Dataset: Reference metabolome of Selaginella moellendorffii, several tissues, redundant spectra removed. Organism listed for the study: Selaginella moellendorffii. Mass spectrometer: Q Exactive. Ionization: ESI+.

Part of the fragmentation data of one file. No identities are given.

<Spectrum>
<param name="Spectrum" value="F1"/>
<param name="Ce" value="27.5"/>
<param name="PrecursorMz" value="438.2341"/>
<masses>71.086 88.113</masses>
<heights>12 100</heights>
</Spectrum>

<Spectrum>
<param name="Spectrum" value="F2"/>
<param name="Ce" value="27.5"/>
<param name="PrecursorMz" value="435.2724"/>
<masses>74.958 80.959 119.085 147.045 408.717 435.272</masses>
<heights>2 2 2 2 2 100</heights>
</Spectrum>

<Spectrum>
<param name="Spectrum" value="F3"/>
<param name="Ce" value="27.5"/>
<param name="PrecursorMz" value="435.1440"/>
<masses>81.071 95.086 107.086 121.029 121.065 135.044 145.100 181.050 215.143 243.065 257.081 285.048 285.076 300.099 302.079 358.082 374.079 379.199 389.102 390.076 403.075 403.124 405.097 435.148</masses>
<heights>1 1 1 18 1 6 1 1 1 1 3 1 6 7 3 3 1 1 21 1 1 2 1 100</heights>
</Spectrum>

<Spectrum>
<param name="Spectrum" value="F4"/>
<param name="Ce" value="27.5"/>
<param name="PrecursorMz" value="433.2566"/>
<masses>51.032 64.008 287.994 351.183 433.256</masses>
<heights>1 1 1 1 100</heights>
</Spectrum>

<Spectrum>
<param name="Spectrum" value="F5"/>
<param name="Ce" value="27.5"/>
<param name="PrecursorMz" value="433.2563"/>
<masses>71.045 109.928 244.006 351.184 369.196 433.257</masses>
<heights>3 3 4 13 6 100</heights>
</Spectrum>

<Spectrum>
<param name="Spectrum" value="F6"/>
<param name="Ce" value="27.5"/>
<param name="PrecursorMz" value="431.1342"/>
<masses>269.081 431.133</masses>
<heights>100 6</heights>
</Spectrum>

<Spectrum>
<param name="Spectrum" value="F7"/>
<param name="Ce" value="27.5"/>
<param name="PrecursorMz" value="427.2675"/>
<masses>427.267</masses>
<heights>100</heights>
</Spectrum>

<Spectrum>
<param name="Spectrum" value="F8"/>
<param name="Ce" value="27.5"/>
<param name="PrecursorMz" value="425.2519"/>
<masses>58.066 70.900 81.071 129.955 147.082 348.996 425.251</masses>
<heights>1 1 1 1 1 1 100</heights>
</Spectrum>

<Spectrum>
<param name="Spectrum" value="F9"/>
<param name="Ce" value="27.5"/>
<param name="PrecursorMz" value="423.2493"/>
<masses>69.034 70.066 71.050 72.082 84.045 88.113 91.055 93.071 97.959 98.061 99.045 105.070 109.101 117.071 119.086 121.065 133.101 143.086 147.081 153.139 154.124 161.096 163.039 165.093 171.149 179.107 189.091 199.144 207.102 405.237 423.246</masses>
<heights>15 4 4 6 7 23 14 6 3 5 4 33 5 5 66 4 89 15 37 7 4 100 5 4 41 4 7 73 43 5 53</heights>
</Spectrum>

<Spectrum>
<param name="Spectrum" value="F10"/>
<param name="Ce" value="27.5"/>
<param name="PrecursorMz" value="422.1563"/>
<masses>84.056 85.064 98.072 143.069 211.131 229.142 422.156</masses>
<heights>100 13 10 8 3 4 80</heights>
</Spectrum>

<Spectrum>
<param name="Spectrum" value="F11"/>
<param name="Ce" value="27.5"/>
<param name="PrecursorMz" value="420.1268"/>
<masses>73.029 85.029 87.026 346.052 420.126</masses>
<heights>1 2 1 1 100</heights>
</Spectrum>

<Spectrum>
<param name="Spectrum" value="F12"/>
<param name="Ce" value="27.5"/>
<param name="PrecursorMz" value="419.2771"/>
<masses>70.113 72.157 78.223 92.177 100.531 150.523 419.277</masses>
<heights>2 2 2 2 2 2 100</heights>
</Spectrum>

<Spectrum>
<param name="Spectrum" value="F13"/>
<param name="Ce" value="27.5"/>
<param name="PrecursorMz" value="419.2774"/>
<masses>52.342 53.597 92.184 96.424 105.746 120.058 201.738 224.875 321.437 419.278</masses>
<heights>1 1 2 1 1 1 2 1 2 100</heights>
</Spectrum>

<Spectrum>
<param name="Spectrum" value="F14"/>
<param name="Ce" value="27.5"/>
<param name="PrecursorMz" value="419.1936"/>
<masses>131.000 157.016 161.011 167.037 171.031 173.010 176.970 181.052 182.995 185.011 187.026 189.006 197.012 197.048 198.989 201.006 203.021 209.011 213.005 215.021 217.037 223.027 227.021 229.037 233.031 237.042 241.037 255.053 265.073 307.120 329.162 339.147 357.157 359.172 380.174 419.195</masses>
<heights>12 14 9 10 9 20 18 11 12 11 13 25 9 9 19 13 33 16 20 23 14 11 22 14 12 15 14 8 8 27 8 100 65 33 8 15</heights>
</Spectrum>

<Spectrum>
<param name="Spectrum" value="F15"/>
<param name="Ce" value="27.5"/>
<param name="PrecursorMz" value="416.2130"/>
<masses>57.071 74.097</masses>
<heights>18 100</heights>
</Spectrum>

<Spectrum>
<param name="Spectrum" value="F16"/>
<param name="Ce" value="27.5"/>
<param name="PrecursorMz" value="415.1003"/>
<masses>85.998 104.108 174.161 284.242 404.209 415.102</masses>
<heights>2 2 1 2 1 100</heights>
</Spectrum>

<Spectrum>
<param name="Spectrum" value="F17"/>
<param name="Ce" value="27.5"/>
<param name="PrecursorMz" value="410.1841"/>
<masses>85.103 131.000 131.861 158.995 174.991 189.006 199.026 351.149 369.157 387.170</masses>
<heights>14 65 15 25 27 63 16 19 98 100</heights>
</Spectrum>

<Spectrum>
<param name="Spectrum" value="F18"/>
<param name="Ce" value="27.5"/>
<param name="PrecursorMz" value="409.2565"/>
<masses>55.917 70.066 94.016 99.081 354.001 409.256</masses>
<heights>1 1 1 1 1 100</heights>
</Spectrum>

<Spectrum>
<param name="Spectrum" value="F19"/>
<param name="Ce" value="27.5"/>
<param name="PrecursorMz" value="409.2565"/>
<masses>79.055 260.278 339.161 409.256</masses>
<heights>1 1 1 100</heights>
</Spectrum>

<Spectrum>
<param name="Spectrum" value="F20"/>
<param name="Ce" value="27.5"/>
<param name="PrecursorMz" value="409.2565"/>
<masses>81.070 95.050 95.086 206.153 297.831 300.893 328.650 366.356 391.252 409.256</masses>
<heights>1 1 1 1 1 1 1 1 1 100</heights>
</Spectrum>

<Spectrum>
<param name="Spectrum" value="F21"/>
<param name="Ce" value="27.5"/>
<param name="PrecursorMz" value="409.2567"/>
<masses>67.055 81.071 90.125 93.070 96.133 107.086 107.929 109.066 133.102 135.117 145.102 157.102 159.116 210.186 242.221 253.196 409.257</masses>
<heights>3 3 2 2 2 2 2 2 2 2 2 2 2 2 2 4 100</heights>
</Spectrum>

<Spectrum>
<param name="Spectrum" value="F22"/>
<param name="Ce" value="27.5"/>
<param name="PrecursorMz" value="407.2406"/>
<masses>116.053 216.215 407.241</masses>
<heights>1 1 100</heights>
</Spectrum>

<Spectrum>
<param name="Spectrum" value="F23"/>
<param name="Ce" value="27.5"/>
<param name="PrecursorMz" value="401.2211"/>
<masses>98.976 116.987 267.164 283.158 285.174 303.185 327.184 401.221</masses>
<heights>18 7 5 15 100 16 14 59</heights>
</Spectrum>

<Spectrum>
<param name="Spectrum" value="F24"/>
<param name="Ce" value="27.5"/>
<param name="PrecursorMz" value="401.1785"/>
<masses>83.901 167.070 181.050 357.190 401.179</masses>
<heights>1 1 1 5 100</heights>
</Spectrum>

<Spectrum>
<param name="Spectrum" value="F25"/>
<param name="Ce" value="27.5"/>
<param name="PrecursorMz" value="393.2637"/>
<masses>55.019 55.055 57.034 67.055 69.071 71.086 79.055 81.035 81.071 83.050 91.055 93.070 95.050 95.086 97.065 99.081 105.071 107.086 117.070 119.086 121.101 129.070 131.085 133.102 135.117 137.096 143.086 151.112 161.096 179.106 187.112 217.160 283.205 301.216 319.227 393.261</masses>
<heights>2 2 2 9 11 12 9 2 7 2 23 10 5 3 2 6 8 6 5 17 2 2 2 13 2 6 7 2 11 2 3 2 2 11 6 100</heights>
</Spectrum>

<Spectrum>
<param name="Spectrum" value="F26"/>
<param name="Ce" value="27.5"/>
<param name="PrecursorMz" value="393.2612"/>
<masses>68.910 98.984 155.011 351.432 393.261</masses>
<heights>2 3 5 2 100</heights>
</Spectrum>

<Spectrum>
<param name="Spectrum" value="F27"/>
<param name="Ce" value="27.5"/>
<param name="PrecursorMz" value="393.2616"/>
<masses>71.006 79.054 91.018 98.062 393.261</masses>
<heights>2 2 2 2 100</heights>
</Spectrum>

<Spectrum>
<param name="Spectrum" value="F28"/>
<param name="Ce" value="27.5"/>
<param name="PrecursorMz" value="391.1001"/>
<masses>65.906 73.029 85.029 97.029 101.009 133.035 139.043 143.020 148.047 149.024 161.030 173.029 175.045 183.051 185.031 187.046 201.062 203.040 209.030 211.045 220.068 227.040 229.056 232.889 239.041 245.052 247.068 253.020 271.031 271.065 290.127 310.097 331.053 358.252 373.062 391.102</masses>
<heights>1 1 3 1 1 1 1 4 1 1 3 1 1 5 3 1 1 2 2 1 6 19 1 1 1 4 1 4 6 1 1 1 4 1 6 100</heights>
</Spectrum>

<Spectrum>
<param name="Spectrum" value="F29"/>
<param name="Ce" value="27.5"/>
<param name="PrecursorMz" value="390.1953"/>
<masses>56.966 116.071 117.074 251.095 267.090 269.106 285.102 291.125 338.837 349.169 367.178 372.354 380.842</masses>
<heights>11 92 16 15 43 36 14 12 12 79 100 11 10</heights>
</Spectrum>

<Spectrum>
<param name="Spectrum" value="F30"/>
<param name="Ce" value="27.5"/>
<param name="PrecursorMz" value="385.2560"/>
<masses>385.256</masses>
<heights>100</heights>
</Spectrum>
